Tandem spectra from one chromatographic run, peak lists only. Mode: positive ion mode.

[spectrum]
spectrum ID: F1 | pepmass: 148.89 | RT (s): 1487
|ProductMz|height|
|-----|-----|
|148.80|100|
|116.51|78|
|134.46|18|
|130.96|6|
|115.76|5|
|102.57|4|
|105.22|4|
|118.45|3|
|44.70|3|
|129.64|2|
|130.29|2|

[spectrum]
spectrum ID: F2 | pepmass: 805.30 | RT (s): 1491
|ProductMz|height|
|-----|-----|
|412.93|100|
|413.98|74|
|590.58|33|
|618.68|25|
|610.07|22|
|652.77|21|
|628.95|21|
|805.36|20|
|788.13|20|
|609.39|18|
|570.29|17|
|415.16|16|
|755.71|13|
|624.78|12|

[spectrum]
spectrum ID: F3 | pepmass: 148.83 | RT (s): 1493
|ProductMz|height|
|-----|-----|
|116.56|100|
|148.84|78|
|134.45|31|
|102.48|4|
|70.74|3|
|115.94|3|

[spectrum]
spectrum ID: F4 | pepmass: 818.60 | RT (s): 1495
|ProductMz|height|
|-----|-----|
|623.03|100|
|330.47|65|
|714.82|55|
|508.84|47|
|637.41|47|
|682.53|34|
|701.51|22|
|772.18|20|
|428.69|20|
|458.25|19|
|783.11|15|
|786.82|15|
|816.16|13|
|750.77|10|

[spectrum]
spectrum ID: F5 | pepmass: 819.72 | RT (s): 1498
|ProductMz|height|
|-----|-----|
|710.35|100|
|436.18|81|
|697.90|69|
|694.90|60|
|790.86|49|
|461.08|41|
|678.55|39|
|446.02|24|
|744.19|18|
|708.25|15|

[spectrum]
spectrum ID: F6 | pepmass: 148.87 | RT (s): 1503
|ProductMz|height|
|-----|-----|
|116.56|100|
|148.86|61|
|134.40|27|
|130.71|5|
|106.63|4|
|101.60|4|
|72.77|3|
|129.75|2|

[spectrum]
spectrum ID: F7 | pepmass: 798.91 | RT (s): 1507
|ProductMz|height|
|-----|-----|
|744.61|100|
|686.46|77|
|725.19|62|
|799.14|48|
|737.54|45|
|573.28|38|
|703.22|36|
|578.42|28|
|615.18|27|
|762.89|24|
|603.55|23|
|735.97|14|
|771.97|13|

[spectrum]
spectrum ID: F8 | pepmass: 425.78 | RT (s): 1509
|ProductMz|height|
|-----|-----|
|416.63|100|
|274.78|43|
|414.50|27|
|275.38|16|

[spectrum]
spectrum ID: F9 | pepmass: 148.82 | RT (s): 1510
|ProductMz|height|
|-----|-----|
|116.54|100|
|148.77|82|
|134.47|17|
|133.56|4|
|72.39|3|
|106.10|2|
|102.76|2|
|115.26|2|

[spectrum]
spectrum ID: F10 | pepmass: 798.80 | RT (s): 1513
|ProductMz|height|
|-----|-----|
|799.20|100|
|725.93|35|
|793.57|34|
|656.40|33|
|685.42|27|
|764.92|26|
|761.01|16|
|779.75|16|
|791.96|12|
|770.29|9|
|605.64|8|
|762.25|8|

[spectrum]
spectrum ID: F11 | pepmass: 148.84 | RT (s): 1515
|ProductMz|height|
|-----|-----|
|116.48|100|
|148.73|84|
|134.44|31|
|129.80|6|
|115.25|2|

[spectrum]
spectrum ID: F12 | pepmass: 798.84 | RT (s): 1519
|ProductMz|height|
|-----|-----|
|787.52|100|
|783.56|61|
|658.03|56|
|615.52|52|
|636.96|21|
|781.05|20|
|666.47|19|
|713.56|12|
|724.35|11|

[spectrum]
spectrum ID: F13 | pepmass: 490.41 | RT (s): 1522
|ProductMz|height|
|-----|-----|
|378.67|100|
|410.01|60|
|266.65|54|
|425.69|34|
|377.64|32|
|408.90|16|
|426.68|16|
|472.89|14|
|298.19|13|
|418.70|12|
|301.81|12|
|294.97|11|
|442.44|11|
|454.90|11|

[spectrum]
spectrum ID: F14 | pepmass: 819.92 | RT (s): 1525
|ProductMz|height|
|-----|-----|
|820.25|100|
|640.83|53|
|635.50|20|
|788.75|19|
|713.65|18|
|757.50|16|
|773.86|16|
|302.08|15|
|693.89|15|
|676.35|14|
|538.71|11|
|801.72|11|
|623.54|10|
|734.77|9|

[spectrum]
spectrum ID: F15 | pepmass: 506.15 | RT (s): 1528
|ProductMz|height|
|-----|-----|
|396.73|100|
|505.80|82|
|193.88|61|
|489.14|43|
|497.29|43|
|442.42|41|
|398.88|37|
|390.67|37|
|425.61|34|
|428.46|34|
|494.93|27|
|350.55|25|
|478.35|23|
|311.17|20|

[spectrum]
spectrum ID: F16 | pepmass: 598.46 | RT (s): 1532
|ProductMz|height|
|-----|-----|
|541.66|100|
|485.72|27|
|417.76|22|
|418.51|21|
|542.27|18|
|362.34|17|
|361.65|14|
|410.82|13|
|305.93|11|
|355.00|9|
|579.98|9|
|579.11|7|
|306.62|7|
|298.67|6|

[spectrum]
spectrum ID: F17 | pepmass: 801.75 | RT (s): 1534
|ProductMz|height|
|-----|-----|
|789.38|100|
|659.13|37|
|637.11|32|
|617.64|28|
|611.20|15|

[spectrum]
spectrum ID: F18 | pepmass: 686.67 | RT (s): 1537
|ProductMz|height|
|-----|-----|
|686.29|100|
|430.70|52|
|428.74|42|
|429.80|35|
|314.43|21|
|359.45|16|
|286.29|14|
|354.82|14|
|545.29|8|
|372.58|8|
|574.11|7|
|356.77|7|
|358.30|7|
|598.59|6|

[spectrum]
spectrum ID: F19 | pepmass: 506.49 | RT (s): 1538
|ProductMz|height|
|-----|-----|
|506.20|100|
|382.56|18|
|390.43|16|
|411.95|14|
|368.78|14|
|393.89|12|
|381.94|10|
|230.04|8|
|367.21|8|
|358.52|7|
|458.51|7|
|420.52|6|
|491.87|6|
|500.98|6|

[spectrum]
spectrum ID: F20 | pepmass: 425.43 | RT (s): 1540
|ProductMz|height|
|-----|-----|
|425.20|100|
|378.41|77|
|420.31|63|
|257.89|34|
|407.75|31|
|409.91|25|

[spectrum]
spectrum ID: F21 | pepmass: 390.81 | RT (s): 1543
|ProductMz|height|
|-----|-----|
|148.83|100|
|278.63|76|
|166.63|43|
|260.37|17|
|162.84|5|
|180.58|3|
|112.48|3|
|277.57|2|

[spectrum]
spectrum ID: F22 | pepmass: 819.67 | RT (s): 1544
|ProductMz|height|
|-----|-----|
|663.87|100|
|626.71|68|
|638.27|64|
|490.80|56|
|624.07|55|
|648.35|34|
|458.49|29|
|703.11|25|
|488.06|21|
|447.18|21|
|819.86|14|
|428.86|13|
|264.73|13|
|538.95|11|

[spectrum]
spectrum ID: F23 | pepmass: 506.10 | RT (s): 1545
|ProductMz|height|
|-----|-----|
|496.11|100|
|418.28|68|
|424.12|63|
|394.77|59|
|490.75|47|
|425.28|41|
|478.52|40|
|325.55|37|
|214.17|35|
|357.85|26|
|379.97|25|
|416.99|25|
|461.77|23|
|162.87|22|

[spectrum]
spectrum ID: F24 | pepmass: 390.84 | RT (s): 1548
|ProductMz|height|
|-----|-----|
|148.84|100|
|278.63|60|
|166.64|41|
|260.42|13|
|112.55|3|
|259.70|3|
|162.82|2|

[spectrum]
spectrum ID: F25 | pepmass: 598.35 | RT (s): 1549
|ProductMz|height|
|-----|-----|
|541.50|100|
|418.27|40|
|485.50|32|
|542.12|27|
|361.89|23|
|305.52|15|
|306.32|13|
|598.21|10|
|580.25|9|
|579.01|9|
|417.52|8|
|499.18|6|
|411.10|6|
|355.30|6|

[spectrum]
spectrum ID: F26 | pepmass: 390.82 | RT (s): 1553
|ProductMz|height|
|-----|-----|
|148.84|100|
|278.64|76|
|166.65|53|
|260.57|13|
|259.97|9|
|162.91|6|
|112.62|5|
|180.63|5|
|165.71|2|

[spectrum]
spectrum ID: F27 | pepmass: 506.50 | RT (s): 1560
|ProductMz|height|
|-----|-----|
|283.08|100|
|280.55|58|
|393.62|58|
|394.79|51|
|376.30|48|
|381.72|44|
|497.84|38|
|476.06|35|
|446.94|32|
|473.88|32|
|434.60|31|
|378.52|29|
|311.86|25|
|390.66|21|

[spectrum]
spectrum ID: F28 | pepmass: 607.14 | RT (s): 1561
|ProductMz|height|
|-----|-----|
|550.29|100|
|494.37|16|
|493.45|9|
|551.09|9|
|426.28|8|
|598.85|6|
|592.08|6|
|369.58|4|
|411.74|3|
|485.05|3|
|298.71|3|
|495.40|3|
|427.00|3|
|539.75|2|

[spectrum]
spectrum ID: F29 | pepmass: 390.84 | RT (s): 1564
|ProductMz|height|
|-----|-----|
|148.85|100|
|278.60|75|
|166.61|56|
|260.38|17|
|180.62|6|
|162.89|5|
|259.54|4|
|111.79|2|
|112.61|2|

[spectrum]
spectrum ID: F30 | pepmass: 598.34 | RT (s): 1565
|ProductMz|height|
|-----|-----|
|541.67|100|
|418.18|37|
|485.35|24|
|361.86|19|
|298.81|9|
|305.89|9|
|355.26|5|
|467.94|4|
|580.12|4|
|354.47|4|
|579.02|4|
|486.02|4|
|466.82|3|
|500.50|3|

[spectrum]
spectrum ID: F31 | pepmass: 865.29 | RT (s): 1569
|ProductMz|height|
|-----|-----|
|865.07|100|
|506.28|75|
|474.92|54|
|492.22|18|
|491.19|17|
|352.17|13|
|505.09|9|
|334.59|8|
|479.87|4|
|490.07|4|
|316.88|4|
|380.22|4|
|707.12|4|
|504.23|3|

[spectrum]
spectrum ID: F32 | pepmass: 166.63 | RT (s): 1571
|ProductMz|height|
|-----|-----|
|148.86|100|
|119.91|41|
|134.49|27|
|120.83|11|
|151.16|10|
|166.44|9|
|104.90|5|
|74.37|4|
|152.74|4|
|162.74|3|

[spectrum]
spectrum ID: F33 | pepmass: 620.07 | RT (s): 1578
|ProductMz|height|
|-----|-----|
|620.36|100|
|382.35|92|
|430.57|81|
|549.88|81|
|511.78|49|
|605.40|33|
|508.49|19|
|575.81|13|

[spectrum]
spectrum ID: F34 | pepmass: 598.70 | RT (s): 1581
|ProductMz|height|
|-----|-----|
|541.94|100|
|418.12|20|
|485.53|20|
|362.58|18|
|418.83|15|
|361.70|10|
|306.54|9|
|305.72|8|
|411.16|8|
|580.02|7|
|354.89|7|
|298.84|6|
|355.58|5|
|486.44|5|

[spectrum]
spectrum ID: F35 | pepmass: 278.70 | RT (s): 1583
|ProductMz|height|
|-----|-----|
|166.63|100|
|148.76|32|
|259.41|19|
|270.80|14|
|204.64|14|
|278.96|11|

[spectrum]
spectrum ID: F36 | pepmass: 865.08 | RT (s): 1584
|ProductMz|height|
|-----|-----|
|474.91|100|
|865.06|83|
|506.32|81|
|505.39|42|
|491.74|41|
|492.52|29|
|334.43|20|
|352.50|17|
|351.72|10|
|380.23|9|
|489.42|8|
|504.04|8|
|394.20|8|
|366.48|8|

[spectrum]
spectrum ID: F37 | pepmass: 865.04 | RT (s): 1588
|ProductMz|height|
|-----|-----|
|865.08|100|
|506.27|99|
|474.89|79|
|492.18|30|
|504.90|27|
|491.21|26|
|334.45|16|
|380.08|10|
|362.72|8|
|394.21|8|
|490.23|8|
|485.69|7|
|352.45|7|
|366.45|6|

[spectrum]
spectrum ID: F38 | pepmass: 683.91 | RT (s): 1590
|ProductMz|height|
|-----|-----|
|428.70|100|
|665.96|28|
|358.42|26|
|684.29|17|
|324.77|17|
|627.80|14|
|664.99|13|
|488.62|12|
|357.52|12|
|386.31|11|
|355.00|10|
|503.56|10|
|444.44|7|
|294.68|4|

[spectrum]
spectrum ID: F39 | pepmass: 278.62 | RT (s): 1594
|ProductMz|height|
|-----|-----|
|166.55|100|
|148.67|17|
|269.33|15|
|232.78|9|
|112.85|9|
|262.80|5|

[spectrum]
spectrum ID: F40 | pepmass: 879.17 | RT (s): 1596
|ProductMz|height|
|-----|-----|
|850.33|100|
|623.76|99|
|834.25|87|
|879.08|60|
|805.87|13|
|519.88|11|

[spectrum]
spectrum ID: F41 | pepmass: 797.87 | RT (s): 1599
|ProductMz|height|
|-----|-----|
|716.62|100|
|781.83|75|
|543.19|69|
|779.45|64|
|774.67|48|
|770.17|45|
|680.49|40|
|602.76|30|
|511.07|27|
|685.98|27|
|559.21|24|
|371.52|19|
|660.59|15|

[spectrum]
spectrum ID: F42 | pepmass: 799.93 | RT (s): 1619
|ProductMz|height|
|-----|-----|
|718.91|100|
|640.95|96|
|688.08|67|
|771.63|40|

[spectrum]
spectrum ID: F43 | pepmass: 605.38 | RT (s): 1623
|ProductMz|height|
|-----|-----|
|549.24|100|
|493.11|49|
|605.13|21|
|594.88|19|
|425.95|18|
|425.17|10|
|369.47|7|
|410.10|5|
|482.69|5|
|306.58|4|
|418.69|4|
|437.06|4|
|595.99|3|
|417.81|3|

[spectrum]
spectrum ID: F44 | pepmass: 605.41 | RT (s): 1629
|ProductMz|height|
|-----|-----|
|549.26|100|
|493.10|43|
|605.19|28|
|425.69|20|
|594.94|16|
|369.38|3|
|418.68|3|
|410.17|3|
|595.80|3|
|278.70|2|
|362.40|2|

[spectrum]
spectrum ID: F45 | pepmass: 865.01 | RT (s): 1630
|ProductMz|height|
|-----|-----|
|505.89|100|
|474.98|97|
|865.14|48|
|491.84|47|
|506.50|24|
|334.50|20|
|362.52|15|
|365.73|14|
|308.50|12|
|354.53|10|
|380.64|8|
|474.30|8|
|484.57|8|
|490.73|8|

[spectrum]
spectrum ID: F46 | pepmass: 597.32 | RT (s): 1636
|ProductMz|height|
|-----|-----|
|541.20|100|
|417.60|62|
|305.68|42|
|354.51|41|
|361.50|35|
|578.98|27|
|485.22|26|
|466.76|22|
|498.37|22|
|298.37|14|
|242.40|14|
|579.76|13|
|410.34|11|
|372.29|11|

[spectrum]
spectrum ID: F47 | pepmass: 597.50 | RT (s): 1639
|ProductMz|height|
|-----|-----|
|541.32|100|
|417.60|33|
|485.07|30|
|361.82|26|
|305.50|24|
|578.96|22|
|354.74|22|
|298.30|11|
|410.07|10|
|353.94|10|
|361.05|10|
|498.13|10|
|242.64|8|
|402.22|8|

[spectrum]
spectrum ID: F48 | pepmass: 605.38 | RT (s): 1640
|ProductMz|height|
|-----|-----|
|549.15|100|
|493.08|55|
|425.67|22|
|605.08|19|
|594.92|17|
|369.40|7|
|437.08|5|
|410.24|4|
|313.83|4|
|425.05|4|
|418.60|4|
|370.17|3|
|482.92|3|
|595.94|2|

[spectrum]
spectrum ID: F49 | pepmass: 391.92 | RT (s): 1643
|ProductMz|height|
|-----|-----|
|278.63|100|
|148.87|94|
|166.65|43|
|260.43|34|
|259.81|10|
|112.42|6|
|258.95|5|
|180.65|4|
|162.76|4|

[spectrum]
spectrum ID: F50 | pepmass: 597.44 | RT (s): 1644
|ProductMz|height|
|-----|-----|
|541.24|100|
|361.68|43|
|484.87|33|
|417.59|25|
|305.77|21|
|354.40|20|
|578.84|20|
|466.79|10|
|242.44|10|
|249.61|10|
|485.51|10|
|498.38|9|
|418.20|9|
|298.49|8|

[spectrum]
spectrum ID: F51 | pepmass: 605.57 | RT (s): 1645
|ProductMz|height|
|-----|-----|
|549.20|100|
|605.21|37|
|493.15|36|
|425.64|15|
|594.95|11|
|369.81|7|
|362.72|5|
|595.95|3|
|437.02|2|
|409.89|2|

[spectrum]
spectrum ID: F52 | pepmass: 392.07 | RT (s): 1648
|ProductMz|height|
|-----|-----|
|278.64|100|
|148.85|92|
|166.63|45|
|260.52|29|
|259.79|18|
|279.62|9|
|112.42|6|
|277.69|6|
|149.94|6|
|162.83|5|
|180.61|3|

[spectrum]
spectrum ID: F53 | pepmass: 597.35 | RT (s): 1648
|ProductMz|height|
|-----|-----|
|541.26|100|
|417.73|39|
|354.64|32|
|361.69|31|
|578.89|30|
|305.61|20|
|466.85|18|
|249.65|17|
|498.18|16|
|485.10|16|
|410.34|15|
|416.89|14|
|298.31|13|
|484.46|12|

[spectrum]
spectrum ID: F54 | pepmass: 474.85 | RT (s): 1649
|ProductMz|height|
|-----|-----|
|334.54|100|
|352.32|95|
|380.25|95|
|394.32|84|
|474.94|56|
|362.65|53|
|366.52|44|
|348.57|31|
|365.77|20|
|316.71|14|
|379.25|11|
|425.45|9|
|351.18|7|
|364.58|6|

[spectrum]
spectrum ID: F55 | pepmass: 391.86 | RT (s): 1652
|ProductMz|height|
|-----|-----|
|278.61|100|
|148.87|87|
|166.62|48|
|260.42|30|
|112.51|7|
|259.70|5|
|258.94|4|
|162.75|3|

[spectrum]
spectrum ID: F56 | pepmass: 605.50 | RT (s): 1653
|ProductMz|height|
|-----|-----|
|549.23|100|
|605.18|57|
|493.15|55|
|594.99|16|
|425.65|15|
|369.56|8|
|410.10|6|
|426.52|4|
|362.37|3|
|437.16|3|
|313.23|2|
|482.88|2|

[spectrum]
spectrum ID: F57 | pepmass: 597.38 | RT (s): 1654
|ProductMz|height|
|-----|-----|
|541.23|100|
|361.53|53|
|305.66|42|
|578.86|40|
|417.21|40|
|417.92|32|
|485.07|30|
|354.39|29|
|466.87|22|
|410.57|20|
|242.28|18|
|355.17|17|
|402.08|16|
|498.16|15|

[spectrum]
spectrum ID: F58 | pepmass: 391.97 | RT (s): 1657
|ProductMz|height|
|-----|-----|
|148.84|100|
|278.61|98|
|166.65|53|
|260.42|32|
|279.71|6|
|259.81|6|
|112.48|4|
|162.91|4|
|180.55|4|
|149.81|3|
|165.97|2|
|259.07|2|

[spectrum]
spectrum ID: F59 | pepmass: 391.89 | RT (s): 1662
|ProductMz|height|
|-----|-----|
|278.60|100|
|148.83|80|
|260.39|45|
|166.66|39|
|112.48|6|
|259.47|3|
|162.81|3|
|258.72|3|
|180.65|3|
|279.73|2|

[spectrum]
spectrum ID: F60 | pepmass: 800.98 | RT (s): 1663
|ProductMz|height|
|-----|-----|
|770.28|100|
|757.28|95|
|471.93|69|
|688.80|50|
|613.63|40|

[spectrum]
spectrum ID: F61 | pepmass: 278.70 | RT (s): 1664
|ProductMz|height|
|-----|-----|
|166.55|100|
|148.79|71|
|278.95|17|
|260.89|17|
|198.16|9|
|250.99|5|
|232.88|5|
|259.76|3|

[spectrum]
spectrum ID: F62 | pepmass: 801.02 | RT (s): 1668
|ProductMz|height|
|-----|-----|
|800.02|100|
|800.64|22|
|801.26|14|

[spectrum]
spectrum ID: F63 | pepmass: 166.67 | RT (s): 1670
|ProductMz|height|
|-----|-----|
|148.82|100|
|119.75|27|
|134.26|13|
|162.73|7|
|166.77|5|
|121.71|3|

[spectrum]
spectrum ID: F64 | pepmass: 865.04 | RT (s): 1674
|ProductMz|height|
|-----|-----|
|865.08|100|
|474.84|65|
|506.48|53|
|505.61|47|
|492.04|31|
|490.59|17|
|352.21|17|
|316.77|15|
|334.49|12|
|351.23|10|
|489.12|8|
|628.53|7|
|500.00|7|
|380.45|6|

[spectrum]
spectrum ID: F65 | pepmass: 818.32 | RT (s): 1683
|ProductMz|height|
|-----|-----|
|818.22|100|
|622.15|65|
|566.48|61|
|802.82|58|
|730.22|37|
|704.82|36|
|794.43|28|
|750.53|25|
|426.80|23|
|502.98|13|
|635.94|13|
|562.72|13|
|259.81|12|
|562.01|11|

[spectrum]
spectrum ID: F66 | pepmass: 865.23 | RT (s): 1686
|ProductMz|height|
|-----|-----|
|865.12|100|
|474.91|73|
|506.53|47|
|505.89|44|
|491.71|19|
|352.24|15|
|492.46|12|
|334.62|9|
|505.00|8|
|508.62|7|
|308.80|7|
|316.88|6|
|366.01|6|
|488.97|5|

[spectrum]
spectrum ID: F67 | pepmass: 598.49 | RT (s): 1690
|ProductMz|height|
|-----|-----|
|541.75|100|
|417.81|30|
|485.28|18|
|485.98|14|
|361.56|10|
|305.82|9|
|362.46|9|
|298.64|7|
|410.59|7|
|411.40|7|
|580.20|6|
|354.59|6|
|355.58|6|
|418.51|5|

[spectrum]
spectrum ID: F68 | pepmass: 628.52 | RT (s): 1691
|ProductMz|height|
|-----|-----|
|320.74|100|
|414.83|100|
|418.60|83|
|533.41|82|
|571.96|67|
|536.23|62|
|551.72|61|
|488.22|51|
|513.56|49|
|548.99|37|
|585.08|34|
|514.77|33|
|516.77|22|
|595.40|17|

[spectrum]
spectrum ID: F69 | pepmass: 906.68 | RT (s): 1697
|ProductMz|height|
|-----|-----|
|428.70|100|
|354.66|31|
|358.01|18|
|284.65|13|
|429.75|11|
|904.87|10|
|716.11|9|
|386.48|8|
|358.66|8|
|502.14|7|
|324.90|6|
|340.66|6|
|280.76|5|
|889.18|5|

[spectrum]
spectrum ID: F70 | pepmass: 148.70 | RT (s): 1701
|ProductMz|height|
|-----|-----|
|148.88|100|
|116.49|38|
|134.37|13|
|130.71|10|
|133.26|9|
|120.71|8|
|102.63|5|
|129.89|4|
|114.61|2|

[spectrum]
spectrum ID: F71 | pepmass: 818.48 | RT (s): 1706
|ProductMz|height|
|-----|-----|
|818.51|100|
|554.19|71|
|622.80|48|
|776.61|35|
|669.04|17|
|802.84|15|
|764.79|14|
|808.80|13|
|608.63|11|
|428.14|11|
|785.80|9|
|476.16|8|

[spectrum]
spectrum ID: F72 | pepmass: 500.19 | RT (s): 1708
|ProductMz|height|
|-----|-----|
|362.08|100|
|388.46|70|
|387.60|66|
|276.58|56|
|306.53|51|
|313.35|45|
|372.52|32|
|423.94|30|
|417.54|29|
|305.72|29|
|489.21|27|
|424.89|26|
|367.22|26|
|324.41|25|

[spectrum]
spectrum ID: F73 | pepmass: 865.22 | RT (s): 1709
|ProductMz|height|
|-----|-----|
|865.08|100|
|474.88|78|
|492.25|31|
|491.60|22|
|334.49|18|
|490.70|17|
|505.88|12|
|506.50|11|
|489.89|9|
|351.84|8|
|352.54|8|
|316.80|7|
|486.84|7|
|362.76|5|

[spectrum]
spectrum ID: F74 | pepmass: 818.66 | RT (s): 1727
|ProductMz|height|
|-----|-----|
|427.89|100|
|622.92|76|
|818.73|70|
|771.87|63|
|662.84|58|
|406.76|42|
|409.86|41|
|634.95|37|
|692.30|29|
|466.39|22|
|703.80|21|
|461.72|14|
|300.11|14|
|491.01|11|

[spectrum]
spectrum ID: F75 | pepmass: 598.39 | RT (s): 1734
|ProductMz|height|
|-----|-----|
|541.74|100|
|485.30|25|
|354.78|22|
|410.90|21|
|579.98|12|
|298.38|12|
|598.26|12|
|410.12|12|
|354.14|11|
|578.81|10|
|486.04|10|
|299.08|10|
|466.69|8|
|467.78|7|

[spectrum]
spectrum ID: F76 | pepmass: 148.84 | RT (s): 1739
|ProductMz|height|
|-----|-----|
|148.73|100|
|116.57|35|
|134.49|9|
|104.54|4|
|119.72|2|
|120.61|2|
|106.87|2|
|129.75|2|
|130.92|2|
|92.83|1|
|115.65|1|
|132.92|1|

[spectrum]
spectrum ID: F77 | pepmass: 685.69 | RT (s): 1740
|ProductMz|height|
|-----|-----|
|428.75|100|
|429.71|79|
|359.41|28|
|572.83|17|
|685.90|15|
|430.35|14|
|431.06|14|
|598.62|13|
|371.65|13|
|445.08|10|
|355.80|9|
|356.77|7|
|358.54|7|
|357.56|7|

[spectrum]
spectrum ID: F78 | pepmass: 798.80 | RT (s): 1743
|ProductMz|height|
|-----|-----|
|798.62|100|
|785.69|30|
|669.39|16|
|705.75|15|
|575.81|15|
|761.00|15|
|782.25|14|
|754.94|12|
|537.26|9|
|750.19|4|

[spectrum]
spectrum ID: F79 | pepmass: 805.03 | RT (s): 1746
|ProductMz|height|
|-----|-----|
|414.07|100|
|412.99|68|
|610.17|8|
|772.51|4|
|805.35|4|
|608.59|4|
|754.88|4|
|424.02|3|
|758.65|3|
|487.22|3|

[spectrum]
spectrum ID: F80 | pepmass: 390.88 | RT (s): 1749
|ProductMz|height|
|-----|-----|
|148.86|100|
|278.61|71|
|166.66|49|
|260.25|26|
|258.81|2|

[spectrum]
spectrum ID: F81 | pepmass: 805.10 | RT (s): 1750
|ProductMz|height|
|-----|-----|
|413.86|100|
|412.94|84|
|609.98|10|
|786.64|7|
|475.90|3|

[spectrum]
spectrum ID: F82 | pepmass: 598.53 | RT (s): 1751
|ProductMz|height|
|-----|-----|
|541.71|100|
|485.52|22|
|410.69|17|
|354.96|14|
|298.75|13|
|354.34|11|
|578.89|11|
|542.63|7|
|580.83|7|
|417.98|7|
|402.19|6|
|579.83|6|
|411.69|6|
|466.88|5|

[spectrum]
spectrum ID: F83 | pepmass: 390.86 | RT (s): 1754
|ProductMz|height|
|-----|-----|
|148.86|100|
|278.60|78|
|166.68|52|
|260.54|11|
|259.85|9|
|112.50|5|

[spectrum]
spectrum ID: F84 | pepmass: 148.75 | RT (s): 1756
|ProductMz|height|
|-----|-----|
|148.85|100|
|116.48|48|
|120.82|7|
|91.73|3|
|112.74|3|
|146.38|2|
|134.47|2|
|125.26|2|
|130.94|2|
|129.81|1|

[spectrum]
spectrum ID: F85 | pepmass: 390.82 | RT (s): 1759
|ProductMz|height|
|-----|-----|
|148.84|100|
|278.61|86|
|166.65|67|
|260.37|24|
|149.45|2|
|165.94|2|
|277.60|2|
|259.46|2|

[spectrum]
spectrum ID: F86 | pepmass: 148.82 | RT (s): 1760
|ProductMz|height|
|-----|-----|
|148.86|100|
|116.55|29|
|134.39|28|
|84.49|7|
|118.50|6|
|120.90|4|
|113.09|4|
|130.93|2|
|61.50|2|

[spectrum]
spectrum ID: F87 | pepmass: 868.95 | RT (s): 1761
|ProductMz|height|
|-----|-----|
|494.05|100|
|476.97|93|
|867.35|89|
|814.30|61|
|492.53|56|
|334.56|47|
|644.39|37|
|850.54|35|
|316.89|32|
|477.99|29|
|851.21|27|
|868.97|25|
|352.34|23|
|383.17|22|

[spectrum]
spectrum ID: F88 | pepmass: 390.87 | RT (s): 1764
|ProductMz|height|
|-----|-----|
|148.85|100|
|278.58|65|
|166.64|37|
|260.45|12|
|259.69|6|
|112.47|4|

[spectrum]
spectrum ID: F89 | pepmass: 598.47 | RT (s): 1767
|ProductMz|height|
|-----|-----|
|541.79|100|
|410.70|25|
|485.67|18|
|354.77|16|
|598.22|16|
|411.51|11|
|298.80|10|
|579.93|9|
|355.51|7|
|580.78|7|
|346.16|6|
|579.00|6|
|484.86|5|
|466.87|4|

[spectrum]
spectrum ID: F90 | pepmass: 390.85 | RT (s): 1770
|ProductMz|height|
|-----|-----|
|148.87|100|
|278.59|81|
|166.63|57|
|260.30|22|
|112.43|4|

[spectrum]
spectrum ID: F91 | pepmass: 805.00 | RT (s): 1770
|ProductMz|height|
|-----|-----|
|412.96|100|
|413.99|76|
|805.33|8|
|429.76|6|
|790.16|4|
|674.35|4|
|610.25|2|

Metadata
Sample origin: Pseudomonas aeruginosa
Instrument: LCQ Advantage
Strain: PA14
Treatment: untreated
Project: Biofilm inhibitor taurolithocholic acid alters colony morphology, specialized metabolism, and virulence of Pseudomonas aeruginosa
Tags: Bile acids, biofilms, taurolithocholic acid
